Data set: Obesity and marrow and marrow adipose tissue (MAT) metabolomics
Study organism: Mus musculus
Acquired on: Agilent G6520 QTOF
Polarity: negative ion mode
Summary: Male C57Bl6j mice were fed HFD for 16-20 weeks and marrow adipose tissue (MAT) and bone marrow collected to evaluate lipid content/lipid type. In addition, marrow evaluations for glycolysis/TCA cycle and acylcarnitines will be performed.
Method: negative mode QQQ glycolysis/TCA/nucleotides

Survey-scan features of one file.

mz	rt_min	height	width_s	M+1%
259.920	21.84	4.9e2	9	-
276.934	21.84	4.4e2	10	-
490.281	21.86	7.5e2	33	-
476.839	21.86	4.9e2	10	-
353.856	21.86	3.7e2	9	-
502.266	21.88	4.4e2	8	-
372.973	21.88	4.3e2	9	-
850.132	21.88	3.4e2	9	-
518.850	21.88	3.3e2	5	-
136.937	21.89	5.7e2	76	-
544.299	21.89	3.2e2	11	-
257.929	21.91	8.5e2	17	-
398.865	21.91	4.9e2	23	-
491.264	21.91	4.4e2	10	-
116.072	21.91	4.2e2	10	-
531.304	21.91	4.0e2	12	-
460.237	21.91	2.9e2	8	-
360.972	21.93	5.6e2	8	-
532.319	21.93	4.6e2	19	-
380.905	21.93	3.5e2	12	-
530.316	21.94	6.2e2	9	-
343.999	21.94	6.1e2	20	-
418.226	21.94	5.3e2	11	-
446.234	21.97	5.8e2	7	-
558.066	21.97	4.5e2	16	-
309.100	22.02	6.2e2	42	-
155.948	22.02	5.3e2	6	-
434.294	22.02	4.6e2	28	-
671.337	22.02	3.2e2	8	-
434.544	22.04	4.7e2	8	-
214.915	22.04	4.5e2	27	-
472.527	22.06	7.5e2	13	-
197.040	22.06	5.5e2	20	-
309.104	22.06	5.5e2	7	-
270.896	22.06	4.2e2	10	-
235.926	22.07	3.3e2	6	-
456.832	22.09	5.6e2	85	-
260.920	22.09	5.1e2	18	-
345.088	22.11	4.1e2	11	-
290.905	22.12	8.3e2	14	-
852.081	22.12	4.0e2	6	-
59.015	22.12	3.9e2	4	-
397.863	22.14	7.9e2	21	-
284.267	22.14	5.8e2	15	-
475.845	22.14	4.3e2	19	-
332.915	22.14	4.1e2	6	-
501.267	22.16	8.2e2	77	-
473.268	22.16	7.1e2	83	-
279.234	22.16	5.4e2	29	-
119.035	22.16	4.3e2	14	-
156.945	22.16	4.2e2	4	-
291.096	22.16	3.5e2	10	-
518.847	22.16	3.0e2	5	-
442.868	22.17	8.4e2	68	-
194.907	22.17	5.1e2	32	-
253.020	22.17	3.6e2	13	-
531.312	22.17	3.4e2	11	-
558.066	22.17	3.3e2	11	-
490.286	22.19	8.0e2	31	-
505.285	22.19	6.1e2	11	-
327.016	22.19	6.0e2	9	-
348.876	22.19	5.8e2	68	-
197.042	22.19	4.6e2	8	-
505.275	22.21	6.7e2	18	-
276.931	22.21	3.4e2	4	-
354.855	22.21	3.2e2	16	-
116.071	22.22	4.4e2	11	-
546.319	22.22	3.3e2	17	-
289.103	22.22	3.2e2	11	-
257.925	22.24	8.4e2	19	-
345.009	22.24	5.4e2	6	-
372.867	22.26	8.2e2	33	-
517.283	22.26	5.5e2	14	-
491.273	22.26	5.2e2	10	-
367.887	22.26	4.9e2	23	-
419.214	22.26	4.7e2	25	-
130.993	22.26	3.2e2	7	-
486.253	22.27	4.8e2	17	-
499.280	22.27	4.3e2	13	-
671.335	22.27	3.6e2	12	-
464.268	22.29	5.1e2	30	-
176.045	22.31	4.1e2	14	-
195.809	22.32	5.4e2	19	-
343.994	22.32	4.0e2	5	-
532.308	22.32	3.8e2	8	-
663.341	22.32	2.9e2	7	-
195.811	22.34	6.6e2	54	-
253.021	22.34	3.7e2	13	-
518.844	22.34	3.1e2	8	-
519.998	22.36	7.4e2	9	-
513.300	22.36	7.4e2	25	-
502.269	22.36	3.6e2	10	-
475.844	22.37	5.0e2	14	-
536.809	22.37	4.8e2	11	-
408.280	22.37	4.6e2	5	-
164.835	22.37	4.3e2	26	-
447.268	22.37	4.2e2	7	-
485.268	22.37	4.1e2	8	-
535.808	22.37	3.8e2	12	-
530.321	22.39	8.2e2	26	-
446.236	22.39	6.9e2	12	-
477.265	22.39	5.7e2	23	-
284.268	22.39	5.5e2	12	-
235.920	22.39	5.0e2	12	-
382.549	22.39	4.9e2	18	-
368.885	22.39	4.1e2	18	-
270.902	22.39	4.0e2	8	-
412.823	22.41	7.5e2	10	-
290.908	22.41	7.0e2	66	-
513.290	22.41	6.1e2	6	-
529.292	22.41	5.1e2	17	-
279.233	22.41	4.6e2	21	-
444.865	22.41	4.3e2	74	-
434.299	22.41	4.2e2	7	-
233.059	22.42	5.0e2	11	-
578.818	22.42	3.2e2	11	-
418.233	22.44	5.1e2	12	-
59.013	22.46	8.3e2	7	-
313.909	22.46	5.5e2	20	-
426.024	22.46	3.3e2	10	-
259.922	22.47	5.7e2	9	-
339.029	22.47	5.5e2	17	-
809.120	22.47	4.7e2	6	-
211.934	22.49	3.8e2	20	-
671.335	22.49	3.8e2	8	-
330.920	22.51	7.9e2	37	-
445.249	22.52	2.9e2	11	-
529.292	22.54	5.6e2	13	-
332.919	22.54	4.5e2	15	-
214.912	22.56	3.7e2	11	-
365.891	22.57	8.8e2	26	-
430.836	22.57	8.3e2	23	-
635.358	22.57	7.6e2	20	-
398.862	22.57	6.6e2	31	-
155.946	22.57	5.6e2	39	-
313.909	22.57	4.8e2	5	-
156.945	22.57	4.3e2	20	-
354.860	22.57	3.8e2	9	-
663.343	22.57	2.7e2	8	-
530.323	22.59	8.2e2	35	-
446.242	22.59	5.7e2	12	-
233.061	22.59	4.5e2	17	-
418.225	22.59	4.3e2	21	-
345.089	22.59	4.3e2	12	-
579.332	22.59	4.1e2	17	-
119.033	22.59	3.5e2	8	-
515.284	22.60	7.2e2	24	-
474.264	22.60	3.4e2	5	-
472.253	22.62	5.0e2	20	-
766.075	22.62	4.2e2	7	-
449.290	22.64	4.3e2	29	-
408.282	22.64	2.9e2	8	-
249.972	22.65	5.7e2	11	-
502.275	22.65	4.2e2	10	-
578.811	22.65	2.9e2	10	-
372.869	22.67	5.2e2	11	-
270.899	22.67	4.8e2	19	-
473.843	22.67	3.2e2	6	-
371.869	22.69	8.4e2	43	-
257.926	22.69	8.0e2	51	-
313.905	22.69	6.3e2	8	-
529.288	22.69	5.9e2	17	-
499.280	22.69	5.1e2	14	-
558.064	22.69	3.0e2	6	-
444.243	22.70	8.6e2	39	-
367.886	22.70	4.7e2	36	-
475.842	22.70	4.0e2	13	-
284.268	22.72	7.6e2	20	-
504.304	22.72	6.5e2	7	-
491.280	22.74	5.6e2	7	-
517.274	22.75	5.9e2	34	-
513.296	22.75	5.8e2	48	-
235.921	22.75	4.6e2	9	-
260.919	22.75	4.4e2	20	-
176.046	22.75	4.2e2	17	-
398.867	22.79	5.4e2	5	-
214.915	22.79	4.6e2	27	-
464.271	22.80	5.1e2	29	-
119.029	22.80	3.9e2	11	-
808.120	22.80	3.6e2	6	-
368.889	22.80	3.0e2	9	-
516.293	22.82	3.8e2	8	-
253.019	22.82	3.7e2	6	-
398.860	22.84	6.5e2	18	-
504.300	22.84	5.3e2	16	-
517.285	22.85	3.3e2	17	-
279.234	22.87	4.6e2	13	-
332.919	22.87	2.9e2	11	-
353.853	22.89	4.0e2	10	-
276.934	22.90	3.4e2	4	-
372.872	22.92	5.0e2	9	-
313.905	22.92	4.9e2	20	-
164.836	22.92	3.8e2	11	-
532.314	22.94	4.5e2	9	-
442.020	22.95	5.8e2	7	-
281.246	22.97	8.0e2	12	-
499.278	22.97	4.8e2	5	-
249.974	22.97	4.5e2	14	-
136.937	22.99	4.9e2	16	-
444.865	22.99	3.5e2	15	-
59.014	23.00	7.2e2	10	-
430.832	23.00	6.8e2	10	-
406.543	23.00	4.4e2	7	-
486.254	23.02	4.0e2	9	-
276.933	23.02	3.9e2	5	-
413.828	23.02	3.5e2	10	-
309.100	23.05	4.6e2	25	-
199.806	23.07	4.3e2	8	-
529.298	23.09	3.9e2	14	-
485.269	23.09	3.3e2	13	-
444.238	23.10	6.3e2	10	-
504.290	23.10	4.7e2	7	-
419.218	23.10	3.8e2	5	-
535.812	23.10	3.6e2	16	-
505.277	23.19	4.9e2	11	-
430.833	23.20	6.1e2	11	-
155.947	23.20	5.6e2	31	-
259.920	23.20	5.6e2	47	-
477.261	23.20	5.2e2	23	-
164.835	23.20	4.9e2	33	-
486.254	23.20	3.2e2	7	-
407.281	23.22	8.2e2	24	-
456.834	23.22	6.6e2	12	-
195.810	23.22	6.4e2	28	-
470.258	23.22	5.6e2	49	-
490.282	23.22	5.6e2	14	-
515.288	23.22	5.1e2	13	-
256.237	23.22	4.9e2	18	-
313.909	23.22	4.8e2	9	-
402.997	23.22	4.8e2	8	-
249.975	23.22	4.7e2	11	-
332.917	23.22	4.4e2	32	-
502.274	23.22	3.8e2	11	-
281.249	23.23	8.3e2	69	-
199.806	23.23	3.7e2	13	-
501.271	23.25	6.6e2	23	-
284.266	23.27	5.6e2	11	-
635.357	23.27	4.1e2	8	-
281.247	23.28	4.3e2	9	-
353.857	23.28	3.7e2	8	-
380.906	23.28	3.2e2	7	-
257.927	23.32	6.6e2	12	-
504.294	23.32	6.3e2	16	-
430.838	23.32	6.0e2	22	-
348.871	23.35	4.3e2	11	-
371.869	23.38	8.4e2	20	-
444.240	23.38	5.7e2	16	-
500.838	23.38	2.9e2	6	-
418.222	23.40	4.8e2	11	-
473.264	23.42	4.7e2	8	-
502.258	23.42	3.4e2	7	-
529.290	23.43	3.9e2	9	-
444.868	23.43	2.9e2	9	-
314.906	23.45	8.7e2	9	-
513.299	23.45	4.3e2	15	-
635.353	23.45	3.7e2	8	-
477.264	23.47	4.3e2	13	-
260.918	23.47	4.2e2	32	-
198.953	23.48	7.3e2	40	-
289.912	23.48	7.2e2	34	-
257.929	23.50	7.2e2	8	-
398.865	23.52	6.7e2	38	-
473.269	23.52	4.8e2	9	-
284.267	23.53	5.6e2	9	-
412.821	23.55	7.0e2	11	-
313.906	23.55	5.7e2	29	-
515.282	23.55	4.9e2	36	-
209.936	23.58	4.6e2	11	-
257.925	23.60	6.6e2	6	-
490.279	23.60	5.0e2	17	-
348.871	23.62	4.3e2	10	-
289.907	23.63	7.3e2	13	-
276.933	23.63	4.6e2	17	-
407.276	23.63	4.4e2	12	-
260.916	23.63	4.4e2	15	-
353.857	23.63	2.9e2	8	-
155.948	23.65	5.2e2	34	-
257.926	23.68	7.1e2	44	-
367.888	23.68	3.6e2	11	-
195.810	23.72	3.7e2	5	-
430.837	23.73	8.7e2	32	-
504.293	23.73	7.0e2	5	-
398.863	23.73	6.6e2	11	-
501.263	23.73	6.2e2	26	-
529.292	23.73	5.7e2	24	-
440.873	23.73	5.1e2	29	-
446.239	23.73	3.8e2	17	-
327.016	23.73	3.3e2	8	-
407.282	23.75	7.5e2	11	-
371.867	23.75	7.2e2	34	-
198.954	23.75	7.0e2	24	-
635.357	23.75	4.9e2	8	-
136.937	23.75	4.9e2	47	-
515.288	23.75	4.4e2	16	-
477.264	23.75	4.3e2	13	-
491.270	23.75	4.1e2	11	-
313.911	23.77	5.4e2	5	-
505.277	23.77	5.0e2	17	-
367.884	23.78	4.5e2	8	-
536.809	23.80	3.9e2	11	-
594.776	23.83	2.9e2	11	-
346.879	23.85	7.6e2	21	-
505.285	23.85	5.8e2	12	-
535.809	23.85	5.5e2	45	-
256.237	23.85	5.0e2	25	-
578.814	23.87	5.1e2	21	-
444.240	23.90	6.4e2	19	-
260.921	23.90	3.4e2	7	-
313.908	23.91	5.8e2	14	-
290.906	23.95	6.5e2	73	-
504.295	23.96	5.6e2	14	-
156.944	24.00	3.2e2	7	-
367.885	24.01	5.5e2	13	-
346.875	24.03	5.8e2	7	-
547.945	24.05	5.9e2	7	-
530.323	24.05	5.7e2	51	-
470.253	24.05	5.4e2	8	-
116.071	24.05	3.7e2	14	-
209.935	24.06	6.3e2	24	-
521.010	24.06	6.1e2	9	-
268.901	24.08	7.4e2	54	-
444.244	24.08	6.1e2	16	-
426.020	24.08	6.0e2	5	-
473.270	24.08	5.2e2	30	-
256.235	24.10	5.1e2	19	-
501.268	24.10	4.8e2	12	-
332.918	24.10	4.4e2	8	-
490.277	24.10	4.1e2	11	-
130.992	24.10	3.7e2	14	-
214.913	24.11	3.1e2	10	-
195.812	24.13	3.3e2	8	-
346.879	24.15	5.9e2	13	-
313.909	24.15	5.7e2	10	-
505.278	24.15	5.6e2	17	-
259.919	24.15	5.1e2	8	-
276.935	24.15	4.7e2	8	-
472.249	24.15	4.5e2	13	-
433.296	24.16	8.4e2	33	-
475.842	24.16	5.3e2	64	-
309.100	24.16	3.3e2	7	-
533.812	24.16	3.2e2	10	-
257.928	24.23	8.1e2	10	-
348.874	24.25	3.3e2	10	-
164.835	24.30	2.8e2	8	-
464.266	24.31	3.4e2	15	-
398.863	24.33	6.7e2	4	-
281.247	24.33	4.8e2	6	-
367.888	24.38	5.2e2	16	-
260.921	24.38	4.6e2	6	-
515.281	24.38	4.4e2	9	-
477.258	24.38	3.8e2	9	-
412.822	24.40	8.6e2	5	42
156.945	24.40	8.4e2	14	-
155.947	24.40	7.3e2	17	-
490.804	24.40	7.2e2	20	-
191.023	24.40	5.7e2	15	-
444.866	24.40	5.5e2	35	-
470.256	24.40	5.5e2	10	-
276.933	24.40	4.8e2	24	-
505.287	24.40	4.4e2	12	-
635.358	24.40	3.4e2	8	-
289.909	24.41	8.3e2	41	-
407.282	24.41	7.6e2	13	-
456.831	24.41	7.5e2	38	-
257.929	24.41	7.2e2	8	-
346.877	24.41	6.5e2	49	-
332.917	24.41	6.4e2	16	-
259.922	24.41	6.1e2	15	-
535.814	24.41	5.3e2	31	-
504.295	24.41	4.9e2	4	-
513.299	24.41	4.7e2	25	-
176.044	24.41	4.0e2	9	-
490.286	24.41	3.9e2	7	-
432.835	24.41	2.8e2	8	-
256.238	24.43	5.3e2	9	-
214.916	24.43	4.9e2	13	-
233.060	24.43	4.5e2	14	-
325.022	24.48	7.1e2	14	-
314.906	24.53	8.8e2	59	-
372.869	24.53	7.8e2	53	-
371.870	24.53	7.7e2	58	-
473.844	24.53	5.0e2	15	-
470.256	24.54	5.4e2	6	-
456.836	24.56	7.2e2	11	-
162.840	24.56	6.9e2	30	-
259.924	24.56	6.4e2	14	-
197.808	24.56	5.8e2	18	-
476.842	24.56	5.2e2	18	-
291.088	24.56	4.8e2	12	-
505.988	24.56	4.5e2	28	-
195.811	24.56	3.8e2	5	-
518.849	24.56	3.7e2	18	-
156.945	24.58	5.4e2	23	-
515.284	24.58	4.9e2	8	-
578.819	24.58	4.2e2	60	-
513.300	24.61	4.0e2	9	-
490.800	24.68	5.3e2	16	-
257.925	24.69	8.4e2	25	-
488.284	24.69	8.0e2	24	-
173.077	24.69	3.3e2	5	-
